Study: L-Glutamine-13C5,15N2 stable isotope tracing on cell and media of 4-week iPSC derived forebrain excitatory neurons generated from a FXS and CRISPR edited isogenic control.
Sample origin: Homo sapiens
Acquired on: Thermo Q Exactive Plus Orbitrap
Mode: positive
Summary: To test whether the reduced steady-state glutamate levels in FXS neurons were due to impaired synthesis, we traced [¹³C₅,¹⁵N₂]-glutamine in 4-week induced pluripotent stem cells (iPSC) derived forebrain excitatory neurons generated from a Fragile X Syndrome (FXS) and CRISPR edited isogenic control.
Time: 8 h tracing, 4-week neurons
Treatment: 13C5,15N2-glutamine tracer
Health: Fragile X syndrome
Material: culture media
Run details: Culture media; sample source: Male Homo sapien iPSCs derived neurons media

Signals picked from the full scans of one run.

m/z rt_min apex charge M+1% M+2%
102.092 3.31 6.0e5 - - -
112.076 3.31 2.2e5 - - -
245.136 3.31 1.2e5 - - -
168.090 3.31 6.4e4 - - -
150.091 3.31 6.1e4 - - -
133.076 3.31 5.3e4 - - -
212.165 3.31 4.4e4 - - -
111.092 3.33 9.5e5 - - -
134.071 3.33 1.6e5 - - -
188.092 3.33 1.5e5 - - -
114.128 3.33 1.3e5 - - -
127.056 3.33 9.7e4 - - -
131.090 3.33 7.4e4 - - -
152.107 3.33 7.0e4 - - -
286.958 3.35 4.8e4 - - -
118.087 3.38 8.9e5 1 6 -
263.096 3.38 8.6e5 1 14 -
170.118 3.38 2.5e5 - - -
189.114 3.38 9.2e4 - - -
121.076 3.38 8.9e4 - - -
99.075 3.38 7.9e4 - - -
216.124 3.38 7.8e4 - - -
186.222 3.38 7.7e4 - - -
196.133 3.38 4.9e4 - - -
229.119 3.38 4.6e4 - - -
417.376 3.38 4.1e4 - - -
148.097 3.40 7.1e5 1 8 -
132.056 3.40 9.9e4 - - -
135.081 3.40 8.2e4 - - -
180.113 3.40 8.1e4 - - -
228.124 3.40 6.6e4 - - -
200.237 3.40 5.0e4 - - -
105.074 3.40 4.3e4 - - -
208.133 3.43 9.0e4 - - -
266.080 3.43 5.5e4 - - -
876.799 3.43 5.1e4 - - -
121.101 3.43 5.1e4 - - -
105.070 3.45 6.4e4 - - -
116.082 3.45 5.7e4 - - -
224.038 3.47 5.6e4 - - -
